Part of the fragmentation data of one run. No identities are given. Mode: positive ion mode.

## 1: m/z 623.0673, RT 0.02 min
558.014: 36 / 541.008: 13 / 540.005: 100 / 477.988: 39 / 475.993: 20 / 457.982: 7 / 455.985: 20 / 415.972: 14 / 413.976: 15 / 393.970: 22 / 353.956: 5 / 351.958: 10 / 331.952: 10 / 289.943: 6 / 287.948: 5

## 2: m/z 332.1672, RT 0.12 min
150.065: 11 / 149.059: 100 / 105.035: 23

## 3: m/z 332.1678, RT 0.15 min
151.066: 5 / 150.064: 11 / 149.059: 100 / 106.036: 4 / 105.033: 32

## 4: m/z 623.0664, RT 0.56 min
559.021: 5 / 558.016: 35 / 541.010: 14 / 540.007: 100 / 478.992: 5 / 477.989: 36 / 475.994: 21 / 457.983: 8 / 455.989: 20 / 415.973: 13 / 413.977: 18 / 393.971: 26 / 373.964: 4 / 353.954: 5 / 351.960: 9 / 331.955: 13 / 291.939: 5 / 290.927: 5 / 289.943: 9 / 287.946: 5 / 269.937: 5 / 125.991: 4

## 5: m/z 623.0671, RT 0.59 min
558.018: 30 / 541.012: 12 / 540.008: 100 / 478.988: 4 / 477.990: 39 / 475.995: 22 / 457.982: 8 / 455.989: 18 / 415.971: 14 / 413.977: 13 / 395.966: 5 / 393.971: 23 / 353.958: 5 / 351.961: 7 / 331.955: 12 / 291.939: 4 / 289.943: 7 / 269.934: 4

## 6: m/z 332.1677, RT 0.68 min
150.066: 18 / 149.059: 100 / 105.032: 14

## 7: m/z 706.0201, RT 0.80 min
691.007: 7 / 690.007: 13 / 688.017: 9 / 685.972: 11 / 678.996: 4 / 677.993: 5 / 670.010: 9 / 645.005: 6 / 644.004: 13 / 641.983: 5 / 622.029: 8 / 604.026: 6 / 603.023: 7 / 602.026: 100 / 582.015: 19 / 539.999: 9 / 518.020: 6

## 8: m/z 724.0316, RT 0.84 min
710.021: 5 / 709.968: 5 / 709.014: 11 / 708.011: 31 / 706.981: 13 / 705.987: 100 / 703.970: 5 / 691.009: 6 / 690.000: 13 / 688.013: 4 / 686.972: 7 / 686.033: 4 / 685.981: 6 / 677.993: 5 / 671.003: 4 / 622.035: 12 / 617.974: 4 / 603.029: 10 / 602.022: 56 / 582.022: 17 / 562.010: 4 / 539.998: 7 / 468.785: 4 / 214.916: 4 / 101.115: 4

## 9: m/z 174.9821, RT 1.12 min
163.961: 12 / 158.957: 18 / 157.965: 7 / 156.963: 98 / 146.970: 8 / 142.985: 11 / 140.949: 15 / 138.950: 100 / 136.943: 7 / 128.068: 9 / 122.948: 7 / 115.968: 7 / 115.052: 11 / 97.958: 10

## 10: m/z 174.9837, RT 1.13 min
172.996: 21 / 172.971: 23 / 158.956: 22 / 156.964: 100 / 142.988: 15 / 138.950: 70 / 134.974: 24 / 133.978: 22 / 124.976: 28 / 122.952: 25

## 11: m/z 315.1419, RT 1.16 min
281.924: 4 / 278.945: 5 / 276.916: 6 / 267.949: 6 / 264.911: 5 / 258.920: 6 / 244.908: 7 / 220.921: 4 / 150.066: 10 / 150.048: 5 / 149.059: 100 / 148.993: 4 / 107.043: 5 / 105.033: 33

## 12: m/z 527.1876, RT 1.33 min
509.186: 12 / 509.128: 11 / 377.220: 11 / 374.089: 16 / 367.105: 11 / 366.104: 24 / 365.111: 100 / 363.066: 17 / 354.916: 11 / 348.102: 12 / 347.098: 39 / 296.743: 12 / 295.949: 13 / 281.091: 19 / 279.989: 16 / 252.955: 18 / 223.049: 14 / 215.968: 13 / 213.093: 16 / 210.915: 13 / 176.072: 14 / 145.053: 17 / 129.109: 19 / 126.112: 17

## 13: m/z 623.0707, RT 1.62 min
559.019: 4 / 558.015: 38 / 541.007: 13 / 540.004: 100 / 478.989: 5 / 477.988: 43 / 475.994: 24 / 457.981: 7 / 455.987: 24 / 415.971: 16 / 413.976: 16 / 395.968: 5 / 393.970: 27 / 391.979: 5 / 373.964: 5 / 353.954: 5 / 351.960: 9 / 333.948: 5 / 331.954: 13 / 329.956: 5 / 311.946: 5 / 291.938: 4 / 290.927: 4 / 289.943: 8 / 287.946: 5 / 274.934: 4 / 269.936: 5 / 125.992: 5

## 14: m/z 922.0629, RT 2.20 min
709.661: 60 / 677.982: 100 / 611.519: 58 / 557.612: 55 / 149.064: 61

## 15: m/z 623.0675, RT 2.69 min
559.017: 5 / 558.016: 35 / 541.010: 12 / 540.006: 100 / 478.992: 5 / 477.989: 36 / 475.995: 26 / 457.985: 7 / 455.988: 22 / 415.973: 12 / 413.976: 13 / 395.970: 4 / 393.971: 25 / 391.975: 5 / 373.965: 5 / 353.955: 5 / 351.961: 9 / 333.950: 6 / 331.954: 14 / 291.941: 4 / 290.926: 4 / 289.944: 6 / 287.948: 5 / 269.936: 6

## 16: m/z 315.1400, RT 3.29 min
273.027: 5 / 179.098: 4 / 150.067: 12 / 149.060: 100 / 106.037: 4 / 105.034: 52

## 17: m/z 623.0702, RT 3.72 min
559.021: 5 / 558.016: 31 / 541.012: 12 / 540.005: 100 / 478.983: 5 / 477.988: 40 / 475.991: 25 / 457.981: 9 / 455.986: 23 / 415.972: 14 / 413.975: 16 / 393.969: 25 / 373.963: 5 / 353.955: 5 / 352.944: 4 / 351.958: 10 / 331.952: 13 / 329.957: 5 / 290.925: 5 / 289.942: 6 / 287.947: 4 / 269.938: 4 / 125.991: 5

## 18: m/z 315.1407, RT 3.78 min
264.894: 5 / 263.014: 5 / 211.139: 5 / 163.078: 4 / 151.061: 4 / 150.059: 15 / 149.060: 100 / 105.034: 33

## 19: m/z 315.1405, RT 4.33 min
287.885: 5 / 180.919: 4 / 150.062: 15 / 149.059: 100 / 105.034: 26

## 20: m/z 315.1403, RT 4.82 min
263.011: 4 / 235.943: 6 / 178.032: 5 / 156.960: 4 / 150.064: 14 / 149.059: 100 / 106.038: 11 / 105.033: 95 / 95.061: 6

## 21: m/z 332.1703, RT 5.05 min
150.061: 14 / 149.059: 100 / 106.037: 4 / 105.034: 34

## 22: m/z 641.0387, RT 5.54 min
616.751: 41 / 602.028: 100 / 536.867: 48 / 511.711: 41 / 468.331: 41 / 430.784: 50 / 350.018: 43

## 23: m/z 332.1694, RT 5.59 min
150.063: 14 / 149.059: 100 / 106.036: 6 / 105.034: 35

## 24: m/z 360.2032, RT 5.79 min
334.219: 6 / 331.950: 7 / 300.931: 6 / 268.976: 7 / 254.822: 6 / 225.043: 5 / 164.077: 7 / 163.074: 100 / 149.062: 8 / 106.037: 11 / 105.052: 9 / 105.032: 38

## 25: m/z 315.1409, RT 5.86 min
286.994: 7 / 262.891: 6 / 260.932: 5 / 253.016: 6 / 233.092: 8 / 179.001: 10 / 150.061: 21 / 149.090: 16 / 149.060: 100 / 107.040: 5 / 106.038: 13 / 105.034: 70

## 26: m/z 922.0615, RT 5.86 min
829.790: 80 / 745.639: 88 / 693.613: 96 / 623.038: 100

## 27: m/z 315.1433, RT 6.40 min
223.951: 4 / 205.998: 4 / 150.061: 15 / 149.060: 100 / 105.032: 44

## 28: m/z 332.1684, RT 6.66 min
150.064: 12 / 149.060: 100 / 105.034: 27

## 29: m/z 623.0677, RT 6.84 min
559.020: 5 / 558.016: 35 / 541.007: 13 / 540.006: 100 / 478.987: 7 / 477.991: 38 / 475.994: 19 / 457.982: 4 / 455.986: 21 / 415.971: 16 / 413.978: 17 / 411.982: 5 / 395.967: 5 / 393.971: 23 / 373.963: 4 / 353.956: 6 / 351.959: 8 / 333.948: 4 / 331.953: 12 / 290.926: 5 / 289.944: 7 / 287.948: 4 / 269.938: 4 / 125.992: 4

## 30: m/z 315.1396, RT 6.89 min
302.935: 5 / 150.062: 11 / 149.059: 100 / 105.060: 7 / 105.033: 45

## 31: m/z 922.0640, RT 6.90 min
652.645: 59 / 622.022: 57 / 607.493: 45 / 453.954: 100 / 339.864: 44

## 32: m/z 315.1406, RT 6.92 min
273.951: 4 / 209.964: 5 / 177.043: 5 / 151.071: 5 / 150.065: 17 / 149.089: 12 / 149.059: 100 / 148.992: 5 / 105.034: 60

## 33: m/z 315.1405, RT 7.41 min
177.168: 5 / 160.103: 4 / 150.065: 15 / 149.060: 100 / 105.033: 49

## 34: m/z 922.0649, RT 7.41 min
789.992: 79 / 713.959: 74 / 660.010: 80 / 645.011: 90 / 434.706: 100 / 229.051: 100 / 178.976: 76

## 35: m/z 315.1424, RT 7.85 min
295.141: 6 / 285.020: 6 / 279.890: 5 / 269.159: 5 / 263.982: 6 / 258.984: 8 / 251.138: 7 / 248.858: 6 / 235.129: 6 / 225.995: 6 / 225.919: 7 / 220.167: 6 / 212.127: 5 / 208.968: 11 / 208.123: 5 / 208.008: 6 / 206.939: 8 / 205.081: 6 / 203.122: 8 / 193.108: 5 / 191.881: 5 / 180.141: 5 / 177.098: 5 / 175.078: 6 / 174.116: 6 / 165.972: 5 / 159.088: 7 / 150.063: 18 / 149.100: 7 / 149.058: 100 / 147.071: 6 / 143.156: 7 / 117.073: 5 / 106.037: 9 / 105.034: 67 / 96.995: 7

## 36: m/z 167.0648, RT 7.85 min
167.061: 38 / 155.021: 13 / 152.993: 7 / 152.027: 8 / 151.023: 100 / 149.055: 8 / 149.037: 7 / 148.933: 7 / 141.065: 9 / 134.013: 19 / 133.014: 42 / 132.963: 10 / 124.091: 9 / 122.096: 9 / 103.106: 10

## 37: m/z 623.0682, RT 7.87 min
558.017: 38 / 541.010: 10 / 540.007: 100 / 478.990: 4 / 477.988: 42 / 475.993: 25 / 457.981: 7 / 455.988: 21 / 415.974: 18 / 413.978: 15 / 411.981: 5 / 393.972: 30 / 373.966: 7 / 371.967: 4 / 353.956: 5 / 351.960: 11 / 349.967: 5 / 333.950: 6 / 331.955: 13 / 329.957: 5 / 311.949: 5 / 309.953: 5 / 291.937: 4 / 290.929: 7 / 289.942: 7 / 287.948: 6 / 269.936: 7

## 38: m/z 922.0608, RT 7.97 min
826.788: 60 / 795.993: 42 / 789.970: 41 / 789.669: 44 / 654.835: 50 / 622.025: 100 / 552.124: 53 / 539.293: 41 / 485.018: 63 / 476.923: 54 / 379.831: 41 / 322.878: 40 / 318.926: 46 / 309.168: 47 / 263.180: 41 / 244.914: 41 / 224.113: 56 / 136.820: 43

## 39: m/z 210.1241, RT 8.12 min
208.094: 32 / 202.962: 26 / 200.965: 27 / 184.954: 32 / 178.997: 37 / 168.100: 34 / 166.937: 63 / 164.110: 32 / 162.091: 60 / 157.021: 30 / 150.097: 36 / 146.091: 31 / 138.134: 33 / 138.062: 29 / 137.088: 31 / 136.071: 45 / 132.080: 59 / 131.075: 26 / 130.956: 26 / 120.078: 100 / 96.052: 45

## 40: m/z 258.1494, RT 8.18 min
242.948: 9 / 240.121: 100 / 238.968: 8 / 228.124: 7 / 223.111: 7 / 222.119: 25 / 211.105: 9 / 210.112: 7 / 200.093: 12 / 199.109: 15 / 198.112: 67 / 195.118: 9 / 194.116: 16 / 194.065: 7 / 182.117: 17 / 180.112: 9 / 176.116: 7 / 172.093: 21 / 156.062: 7 / 154.087: 8 / 152.105: 24 / 151.093: 8 / 150.092: 23 / 148.938: 9 / 141.077: 7 / 137.082: 8 / 136.112: 8 / 136.075: 38 / 126.960: 8 / 126.094: 8 / 126.054: 9 / 112.077: 22 / 111.967: 8 / 98.057: 11 / 96.050: 13 / 95.088: 11

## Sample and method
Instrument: maXis
Run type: medium control
Medium: R2A broth
Title: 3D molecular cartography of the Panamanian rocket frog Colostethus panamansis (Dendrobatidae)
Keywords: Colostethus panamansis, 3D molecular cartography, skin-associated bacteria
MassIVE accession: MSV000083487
